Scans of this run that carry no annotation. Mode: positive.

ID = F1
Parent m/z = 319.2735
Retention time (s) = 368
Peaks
(89.060,14)
(133.087,19)
(151.094,100)
(152.100,17)
(201.124,7)
(219.134,23)
(232.937,16)
(241.079,17)
(273.094,13)
(283.086,22)
(295.785,14)
(299.162,4)
(317.148,22)
(317.210,48)
(317.290,16)
(319.277,18)

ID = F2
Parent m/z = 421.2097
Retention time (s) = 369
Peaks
(95.083,3)
(122.055,3)
(141.064,4)
(160.115,3)
(215.018,3)
(227.125,3)
(243.087,3)
(259.996,4)
(269.893,2)
(293.057,5)
(295.017,3)
(303.833,3)
(319.194,3)
(321.138,3)
(341.265,100)
(342.274,12)
(356.218,3)
(359.257,3)
(365.141,5)
(368.873,3)
(379.732,3)
(383.168,4)
(401.162,3)
(402.738,3)
(403.197,3)
(410.169,5)
(413.298,3)
(419.181,26)

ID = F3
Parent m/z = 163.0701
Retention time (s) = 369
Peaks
(105.035,100)
(115.050,9)
(120.978,34)
(132.967,29)
(135.007,42)
(138.987,32)
(144.001,35)
(145.063,6)

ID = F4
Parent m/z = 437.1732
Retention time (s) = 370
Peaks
(109.064,5)
(146.061,6)
(150.093,8)
(225.147,6)
(231.170,5)
(261.172,5)
(277.012,11)
(287.192,5)
(301.004,5)
(325.019,5)
(332.862,6)
(336.325,7)
(341.676,7)
(365.137,19)
(366.155,7)
(367.186,5)
(383.158,27)
(384.158,8)
(389.202,5)
(401.171,22)
(413.149,6)
(419.176,100)
(420.179,26)
(420.222,5)
(421.173,9)
(422.178,5)
(424.017,5)
(433.317,6)

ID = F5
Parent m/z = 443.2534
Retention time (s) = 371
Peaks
(89.059,6)
(131.087,4)
(133.084,8)
(177.111,7)
(193.128,2)
(195.124,6)
(196.125,5)
(211.097,2)
(257.254,6)
(301.150,3)
(301.193,3)
(329.157,3)
(345.925,2)
(363.309,100)
(363.375,2)
(364.317,12)
(365.313,3)
(369.700,3)
(379.693,3)
(395.199,3)
(401.171,3)
(414.723,2)
(419.173,3)
(419.271,3)
(432.183,2)
(437.189,7)
(438.199,4)
(441.311,4)

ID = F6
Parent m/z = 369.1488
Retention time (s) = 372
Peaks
(117.058,26)
(147.065,29)
(172.942,20)
(176.884,30)
(187.025,22)
(190.952,100)
(208.962,22)
(211.956,23)
(241.082,32)
(249.211,35)
(251.057,19)
(255.201,22)
(263.070,26)
(268.261,37)
(299.203,19)
(313.204,26)
(317.191,26)
(324.330,30)
(325.233,25)
(330.696,37)
(332.182,24)
(333.143,39)
(345.199,14)
(349.178,26)
(352.148,25)
(360.193,38)
(366.035,19)
(367.317,35)

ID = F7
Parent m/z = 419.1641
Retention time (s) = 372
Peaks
(90.979,33)
(173.096,26)
(203.042,30)
(217.128,38)
(222.982,33)
(225.123,34)
(233.120,44)
(238.988,61)
(253.160,26)
(261.100,26)
(283.195,21)
(311.922,10)
(330.880,39)
(335.101,16)
(341.266,29)
(344.883,31)
(350.898,28)
(355.210,21)
(364.147,26)
(365.147,36)
(383.151,100)
(385.168,29)
(391.232,31)
(399.107,27)
(401.170,71)
(402.179,30)
(410.126,25)
(411.010,15)

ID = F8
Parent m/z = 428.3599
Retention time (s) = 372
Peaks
(109.103,1)
(112.119,1)
(123.118,1)
(149.132,1)
(167.146,1)
(196.096,1)
(221.131,1)
(257.165,1)
(287.185,1)
(296.021,1)
(303.162,1)
(307.842,1)
(309.278,100)
(310.281,28)
(311.291,1)
(388.135,1)
(392.179,1)

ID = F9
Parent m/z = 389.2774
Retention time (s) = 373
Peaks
(99.040,36)
(99.068,18)
(105.064,24)
(109.105,32)
(117.057,38)
(118.058,17)
(135.064,22)
(136.922,37)
(137.133,19)
(139.112,21)
(143.109,22)
(167.115,18)
(190.955,23)
(219.209,50)
(235.085,18)
(237.223,46)
(255.226,38)
(301.047,38)
(345.671,18)
(351.161,17)
(353.273,33)
(365.035,29)
(369.161,63)
(370.887,18)
(371.279,100)
(372.284,24)
(387.170,38)
(387.200,19)

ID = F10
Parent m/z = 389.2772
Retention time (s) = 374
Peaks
(95.086,40)
(99.040,18)
(100.043,20)
(118.059,22)
(121.099,30)
(133.085,36)
(135.069,53)
(151.148,20)
(153.076,27)
(185.030,20)
(185.150,16)
(190.951,25)
(209.023,15)
(220.221,27)
(227.198,18)
(237.223,38)
(238.219,18)
(238.246,17)
(242.911,20)
(255.231,28)
(263.073,24)
(271.164,18)
(333.225,15)
(353.887,21)
(369.160,64)
(371.279,100)
(387.176,60)
(387.230,22)

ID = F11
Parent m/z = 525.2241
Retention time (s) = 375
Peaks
(98.103,13)
(163.026,14)
(175.143,12)
(177.109,12)
(191.046,19)
(207.052,15)
(207.069,12)
(213.049,12)
(225.153,26)
(227.131,13)
(233.067,30)
(234.072,15)
(259.164,25)
(261.113,12)
(261.176,23)
(279.184,14)
(287.187,34)
(288.190,14)
(345.229,13)
(357.235,30)
(375.243,15)
(401.260,46)
(419.267,58)
(445.286,100)
(452.790,16)
(456.818,16)
(508.517,14)
(521.963,17)

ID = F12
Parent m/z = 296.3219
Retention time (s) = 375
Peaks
(95.084,57)
(143.114,52)
(163.148,66)
(184.929,69)
(217.154,46)
(220.041,65)
(221.189,46)
(230.934,72)
(234.120,51)
(236.783,12)
(265.020,34)
(265.073,42)
(266.951,64)
(275.153,35)
(279.123,53)
(284.166,100)

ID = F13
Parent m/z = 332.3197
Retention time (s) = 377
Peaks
(91.057,54)
(92.065,52)
(130.995,35)
(179.094,45)
(223.201,25)
(240.267,100)
(241.273,44)
(247.913,38)
(253.033,35)
(259.884,8)
(283.314,57)
(318.732,11)
(330.190,100)

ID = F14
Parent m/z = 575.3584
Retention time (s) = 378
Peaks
(117.091,19)
(133.087,22)
(141.091,19)
(145.100,22)
(146.097,25)
(177.111,26)
(193.034,19)
(227.125,20)
(233.189,20)
(239.086,33)
(251.087,21)
(273.150,21)
(289.051,22)
(298.253,24)
(359.183,22)
(363.242,18)
(375.191,23)
(395.288,22)
(415.242,29)
(451.203,24)
(455.334,100)
(456.337,29)
(495.316,21)
(524.263,22)
(527.289,18)
(573.351,49)
(573.679,28)
(573.839,26)

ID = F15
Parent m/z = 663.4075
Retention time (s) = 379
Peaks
(126.094,31)
(175.093,29)
(184.072,58)
(209.079,29)
(227.120,65)
(245.139,100)
(246.159,40)
(260.171,29)
(281.083,37)
(283.201,42)
(288.101,30)
(312.223,31)
(313.270,29)
(316.126,30)
(317.176,45)
(361.302,30)
(371.223,40)
(406.223,41)
(473.337,43)
(498.279,49)
(513.757,32)
(553.283,33)
(565.502,31)
(583.381,31)
(622.460,28)
(643.072,38)
(645.379,29)
(661.419,44)

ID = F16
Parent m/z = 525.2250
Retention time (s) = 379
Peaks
(133.080,7)
(146.096,10)
(177.110,6)
(185.069,7)
(219.207,6)
(221.155,6)
(227.198,100)
(228.207,9)
(279.094,6)
(299.237,7)
(326.212,6)
(349.900,7)
(351.395,8)
(354.191,9)
(375.201,7)
(387.694,8)
(389.852,6)
(403.205,6)
(408.735,6)
(432.154,8)
(445.285,16)
(448.897,6)
(489.473,8)
(496.762,6)
(504.279,8)
(504.697,8)
(509.372,16)
(522.256,6)

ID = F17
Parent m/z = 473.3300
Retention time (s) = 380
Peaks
(127.073,34)
(146.101,54)
(169.119,63)
(217.122,36)
(223.032,72)
(241.076,60)
(243.089,92)
(265.952,37)
(275.149,63)
(291.197,48)
(297.222,32)
(309.358,28)
(311.216,100)
(315.113,52)
(317.180,90)
(321.169,49)
(321.835,69)
(322.949,28)
(349.197,41)
(402.180,28)
(410.171,32)
(427.986,44)
(430.193,34)
(453.190,36)
(453.239,54)
(455.257,76)
(470.329,43)
(471.347,34)

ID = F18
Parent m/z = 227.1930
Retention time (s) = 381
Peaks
(109.101,63)
(129.086,50)
(151.092,77)
(164.989,66)
(198.120,79)
(204.120,35)
(209.190,46)
(209.948,100)
(225.037,60)

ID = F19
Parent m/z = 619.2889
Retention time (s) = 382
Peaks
(117.039,22)
(124.079,18)
(175.109,24)
(248.916,19)
(261.115,23)
(265.102,22)
(287.933,20)
(290.927,19)
(294.935,19)
(299.136,29)
(311.222,22)
(373.854,21)
(383.336,22)
(397.018,22)
(427.294,19)
(451.244,19)
(473.238,27)
(476.002,23)
(499.363,100)
(500.358,82)
(539.355,29)
(539.432,22)
(540.018,20)
(540.406,37)
(552.996,20)
(570.840,30)
(580.804,22)
(617.369,25)

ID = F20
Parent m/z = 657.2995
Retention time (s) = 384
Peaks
(101.060,10)
(125.125,10)
(133.087,13)
(189.043,18)
(189.149,11)
(217.193,14)
(233.071,20)
(234.071,10)
(255.231,11)
(259.092,10)
(275.162,12)
(297.173,11)
(351.172,10)
(401.251,11)
(402.475,12)
(445.290,13)
(469.326,12)
(502.331,11)
(503.263,11)
(561.394,100)
(562.278,11)
(562.396,28)
(577.362,27)
(578.372,20)
(644.269,16)
(644.382,11)
(650.326,12)
(655.415,15)

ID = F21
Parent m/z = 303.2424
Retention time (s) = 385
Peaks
(83.103,7)
(91.112,2)
(95.087,8)
(109.105,12)
(111.114,11)
(123.113,7)
(137.130,10)
(161.134,8)
(200.883,10)
(211.206,94)
(211.253,11)
(212.206,11)
(214.917,6)
(215.900,14)
(221.113,11)
(230.217,8)
(234.869,5)
(239.068,10)
(243.917,9)
(245.096,4)
(247.242,6)
(276.134,9)
(283.268,5)
(284.838,6)
(285.241,100)
(286.244,21)
(286.359,4)
(301.131,5)

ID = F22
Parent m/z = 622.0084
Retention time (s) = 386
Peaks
(89.058,77)
(134.090,37)
(171.121,44)
(177.111,40)
(227.200,57)
(262.174,38)
(289.157,43)
(289.944,37)
(297.171,48)
(327.201,58)
(329.957,53)
(333.948,45)
(368.181,44)
(399.241,49)
(409.867,53)
(472.284,54)
(495.263,41)
(507.806,38)
(540.006,89)
(558.022,43)
(599.646,44)
(607.449,41)
(611.747,38)
(619.372,41)
(619.447,73)
(619.898,100)
(620.317,65)
(620.401,73)

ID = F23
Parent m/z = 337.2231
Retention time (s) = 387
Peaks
(159.123,19)
(173.100,27)
(200.063,35)
(202.127,21)
(235.086,100)
(253.140,19)
(284.911,34)
(290.892,41)
(295.227,26)
(328.067,22)
(335.092,26)
(335.220,4)

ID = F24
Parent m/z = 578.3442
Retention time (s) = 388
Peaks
(89.062,8)
(103.074,21)
(114.092,5)
(133.085,17)
(173.130,5)
(195.126,5)
(210.048,5)
(213.217,5)
(227.200,100)
(271.228,5)
(283.173,5)
(285.185,5)
(320.186,5)
(331.323,5)
(369.261,5)
(414.918,5)
(427.348,5)
(446.845,5)
(459.270,9)
(501.308,5)
(525.322,5)
(534.016,7)
(565.811,6)
(575.334,6)
(575.417,16)
(575.876,16)
(576.287,6)
(576.404,14)

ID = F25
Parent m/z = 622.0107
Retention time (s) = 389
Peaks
(89.061,18)
(163.144,17)
(177.108,23)
(181.082,17)
(191.128,31)
(221.164,15)
(227.198,53)
(228.203,18)
(251.109,15)
(255.936,15)
(269.943,28)
(281.247,15)
(327.205,16)
(351.950,16)
(397.212,15)
(414.149,19)
(415.968,18)
(472.245,25)
(477.983,18)
(491.038,14)
(510.291,17)
(540.017,16)
(564.831,17)
(585.320,16)
(619.392,30)
(619.441,100)
(620.399,18)
(620.442,43)

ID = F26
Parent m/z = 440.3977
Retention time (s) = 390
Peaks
(123.114,23)
(140.064,30)
(177.104,17)
(206.133,19)
(215.176,22)
(218.099,28)
(229.155,21)
(230.928,24)
(247.085,21)
(283.266,45)
(284.179,17)
(284.264,13)
(298.154,34)
(300.294,29)
(303.161,19)
(304.102,22)
(325.230,13)
(336.239,26)
(340.319,100)
(341.327,33)
(351.392,22)
(367.284,25)
(374.197,23)
(379.189,17)
(380.307,16)
(381.184,25)
(406.805,23)
(431.031,26)

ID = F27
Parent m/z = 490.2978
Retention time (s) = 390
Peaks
(95.084,38)
(99.118,34)
(133.084,100)
(177.118,31)
(210.193,31)
(222.142,43)
(237.139,32)
(246.069,36)
(276.089,49)
(277.093,33)
(283.162,42)
(301.163,52)
(313.929,56)
(335.227,35)
(388.308,32)
(389.814,33)
(395.728,72)
(443.287,35)
(471.324,38)
(474.145,38)
(479.815,36)
(480.327,32)
(481.266,75)
(487.310,45)
(487.356,45)
(487.813,94)
(488.330,65)
(488.365,44)

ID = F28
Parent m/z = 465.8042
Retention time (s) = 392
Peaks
(89.059,100)
(97.100,36)
(107.068,70)
(111.116,43)
(124.071,37)
(133.087,78)
(143.108,36)
(155.104,32)
(161.110,31)
(166.097,40)
(177.108,34)
(189.048,45)
(199.119,43)
(205.143,36)
(233.158,34)
(275.187,32)
(283.170,41)
(303.138,32)
(351.199,47)
(359.862,33)
(376.201,33)
(378.216,33)
(407.201,38)
(441.170,31)
(443.284,34)
(455.344,32)
(457.803,31)
(463.375,45)

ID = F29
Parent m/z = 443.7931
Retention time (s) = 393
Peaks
(85.098,42)
(89.058,60)
(133.085,76)
(143.069,30)
(145.098,34)
(149.127,34)
(177.105,38)
(189.118,51)
(221.017,68)
(262.914,49)
(327.198,46)
(351.699,66)
(368.868,42)
(375.209,46)
(375.237,39)
(382.888,31)
(385.169,86)
(395.214,50)
(414.012,31)
(419.231,38)
(433.290,67)
(435.291,88)
(435.319,76)
(441.105,54)
(441.312,40)
(441.340,33)
(441.417,39)
(443.792,100)

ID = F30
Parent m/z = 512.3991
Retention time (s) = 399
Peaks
(99.114,8)
(111.113,8)
(120.096,7)
(133.090,26)
(134.087,8)
(151.112,10)
(178.111,9)
(257.246,23)
(259.955,7)
(301.273,9)
(319.206,8)
(327.204,16)
(338.988,6)
(341.215,7)
(368.868,6)
(380.255,8)
(389.217,8)
(401.216,8)
(447.246,12)
(450.258,12)
(455.521,8)
(462.495,7)
(466.400,7)
(476.176,7)
(495.390,100)
(496.392,28)
(497.394,16)
(510.215,7)

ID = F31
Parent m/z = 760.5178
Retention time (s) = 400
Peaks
(103.074,5)
(147.101,2)
(227.200,100)
(228.202,19)
(229.207,1)
(271.232,2)
(743.523,2)
(744.523,1)

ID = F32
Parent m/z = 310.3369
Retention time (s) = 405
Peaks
(83.085,100)
(97.100,64)
(110.091,66)
(172.979,53)
(183.042,66)
(221.071,47)
(223.930,75)
(289.097,79)
(290.886,56)
(291.156,76)

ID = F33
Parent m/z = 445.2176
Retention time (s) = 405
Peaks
(174.078,17)
(177.021,8)
(179.066,21)
(234.079,15)
(245.137,9)
(251.181,11)
(259.045,13)
(271.103,8)
(310.293,8)
(314.069,10)
(315.096,24)
(316.094,8)
(316.302,8)
(333.109,24)
(364.862,9)
(370.277,9)
(383.302,7)
(389.169,29)
(389.242,9)
(390.169,12)
(397.350,10)
(398.863,12)
(410.338,10)
(439.170,12)
(442.390,19)
(443.220,12)
(443.281,10)
(443.336,100)

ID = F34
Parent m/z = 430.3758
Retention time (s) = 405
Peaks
(141.124,4)
(175.140,4)
(197.128,4)
(201.168,5)
(221.091,6)
(227.120,4)
(229.159,4)
(233.202,3)
(245.111,4)
(309.276,7)
(311.293,100)
(312.299,16)
(313.916,2)
(315.835,4)
(325.325,3)
(333.242,2)
(343.197,4)
(367.208,2)
(367.716,5)
(371.697,5)
(383.186,3)
(407.225,7)
(411.377,4)
(412.314,5)
(413.216,2)
(414.228,3)
(415.187,4)
(428.356,5)

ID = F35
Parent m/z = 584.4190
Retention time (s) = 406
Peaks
(103.074,7)
(133.085,1)
(147.102,2)
(227.199,100)
(228.203,17)
(229.208,1)
(567.405,2)

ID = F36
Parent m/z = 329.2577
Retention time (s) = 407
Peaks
(93.065,4)
(95.086,4)
(97.067,11)
(103.066,5)
(109.103,6)
(121.099,10)
(123.117,7)
(135.117,6)
(137.130,11)
(149.132,9)
(157.121,8)
(163.159,6)
(174.971,6)
(177.159,5)
(193.923,5)
(219.107,4)
(219.210,65)
(220.219,6)
(227.153,4)
(237.219,100)
(238.153,4)
(238.225,33)
(255.234,27)
(269.140,5)
(291.175,5)
(309.181,5)
(311.260,43)
(312.255,7)

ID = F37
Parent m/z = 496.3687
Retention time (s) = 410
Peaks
(103.074,2)
(147.096,2)
(165.119,1)
(177.110,1)
(227.200,100)
(228.201,12)
(229.211,1)
(359.281,2)
(479.363,3)

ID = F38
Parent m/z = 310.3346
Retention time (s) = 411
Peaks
(159.010,20)
(196.038,86)
(229.122,31)
(239.110,77)
(258.867,59)
(258.925,89)
(293.170,100)

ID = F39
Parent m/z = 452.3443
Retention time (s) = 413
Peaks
(85.027,1)
(103.075,3)
(147.102,2)
(227.199,100)
(228.204,15)
(229.204,1)
(341.230,1)
(360.284,1)
(369.199,1)
(435.334,3)

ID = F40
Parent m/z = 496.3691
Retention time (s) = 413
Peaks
(135.014,11)
(159.046,6)
(161.011,11)
(189.112,10)
(199.062,6)
(211.170,6)
(223.929,11)
(227.198,100)
(228.204,26)
(229.204,8)
(261.130,11)
(298.180,6)
(303.181,8)
(313.171,6)
(315.247,12)
(325.266,8)
(360.203,12)
(371.996,6)
(378.868,8)
(407.732,6)
(411.291,8)
(423.709,15)
(425.275,8)
(427.216,7)
(436.166,8)
(439.202,7)
(463.311,5)
(493.364,5)

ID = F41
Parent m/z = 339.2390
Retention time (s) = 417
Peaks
(89.058,38)
(165.040,70)
(177.089,53)
(206.073,98)
(225.112,55)
(259.122,59)
(266.251,77)
(282.146,63)
(285.171,63)
(296.216,54)
(303.186,38)
(321.204,21)
(323.079,14)
(337.107,100)
(337.299,52)

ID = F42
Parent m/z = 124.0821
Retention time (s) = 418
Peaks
(123.090,27)
(124.085,100)

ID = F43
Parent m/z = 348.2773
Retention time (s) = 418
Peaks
(261.059,43)
(263.078,19)
(289.193,45)
(303.183,70)
(304.173,77)
(329.288,68)
(331.183,70)
(331.299,59)
(338.893,100)
(346.179,53)

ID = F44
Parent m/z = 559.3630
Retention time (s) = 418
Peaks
(99.043,35)
(105.067,22)
(113.056,22)
(125.095,28)
(177.112,31)
(199.130,52)
(200.133,26)
(204.130,22)
(209.015,21)
(209.100,21)
(215.177,27)
(239.090,21)
(283.263,78)
(284.253,29)
(286.165,31)
(293.193,22)
(323.152,31)
(328.198,21)
(343.232,31)
(347.199,30)
(373.238,25)
(436.709,28)
(449.267,23)
(503.090,27)
(541.514,27)
(556.461,100)
(557.396,39)
(557.460,48)

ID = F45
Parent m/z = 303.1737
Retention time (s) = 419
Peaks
(107.068,21)
(143.082,10)
(193.117,18)
(225.219,19)
(248.106,24)
(267.162,16)
(285.172,100)
(290.169,21)
(301.146,31)
(301.214,13)

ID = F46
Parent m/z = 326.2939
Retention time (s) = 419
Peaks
(167.135,4)
(201.103,24)
(238.132,10)
(261.095,18)
(267.165,10)
(285.169,16)
(293.815,18)
(297.210,15)
(303.184,100)
(303.234,2)
(304.190,16)
(308.299,13)
(309.234,16)
(309.358,8)
(321.202,19)
(322.193,3)
(324.362,12)

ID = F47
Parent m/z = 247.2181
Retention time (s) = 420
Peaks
(101.052,6)
(103.075,9)
(107.081,6)
(109.116,8)
(110.103,9)
(125.095,4)
(133.969,8)
(139.048,8)
(149.116,7)
(159.127,4)
(162.069,6)
(191.040,7)
(203.139,7)
(229.215,100)
(229.823,3)
(230.219,17)

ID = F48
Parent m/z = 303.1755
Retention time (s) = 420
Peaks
(169.150,40)
(258.945,47)
(267.166,100)
(285.172,99)
(285.254,67)
(286.271,31)
(293.345,52)
(301.226,31)

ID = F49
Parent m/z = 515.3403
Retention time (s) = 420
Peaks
(131.067,90)
(146.104,88)
(175.081,46)
(233.067,45)
(263.120,67)
(263.161,69)
(268.158,68)
(269.104,94)
(284.274,53)
(285.175,46)
(287.201,61)
(303.176,66)
(305.056,52)
(315.192,54)
(321.185,52)
(357.219,81)
(407.837,59)
(434.782,91)
(459.820,67)
(460.279,68)
(478.908,74)
(484.278,100)
(495.415,59)
(498.129,60)
(499.364,41)
(500.312,60)
(507.838,51)
(513.355,95)

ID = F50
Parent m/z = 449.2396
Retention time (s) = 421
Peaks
(173.136,5)
(215.059,2)
(231.207,4)
(249.143,4)
(255.227,6)
(265.250,4)
(271.197,3)
(323.192,4)
(341.891,3)
(343.274,4)
(358.197,4)
(365.128,2)
(369.298,100)
(370.302,23)
(371.299,2)
(373.346,3)
(376.802,3)
(381.038,4)
(386.278,3)
(393.347,3)
(408.728,7)
(428.748,6)
(431.248,3)
(431.982,2)
(433.327,2)
(438.762,4)
(446.292,3)
(447.297,6)

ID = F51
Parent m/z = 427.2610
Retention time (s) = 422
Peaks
(85.102,16)
(107.068,3)
(133.084,38)
(151.093,31)
(233.068,11)
(283.191,7)
(303.116,10)
(303.267,10)
(309.266,11)
(324.324,19)
(326.222,11)
(341.203,16)
(347.314,100)
(348.113,9)
(348.296,12)
(348.323,22)
(349.324,10)
(361.837,14)
(369.245,7)
(372.687,12)
(380.704,12)
(384.843,10)
(409.204,9)
(411.302,4)
(424.366,8)
(425.257,13)
(425.283,18)
(425.665,6)

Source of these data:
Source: Homo sapiens
MS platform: maXis
Extract: ethanol-water 1:1
Clinical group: healthy
Material: facial skin swab
Method: C18 reverse phase, ESI positive, maXis
Title: Shiseido skin samples
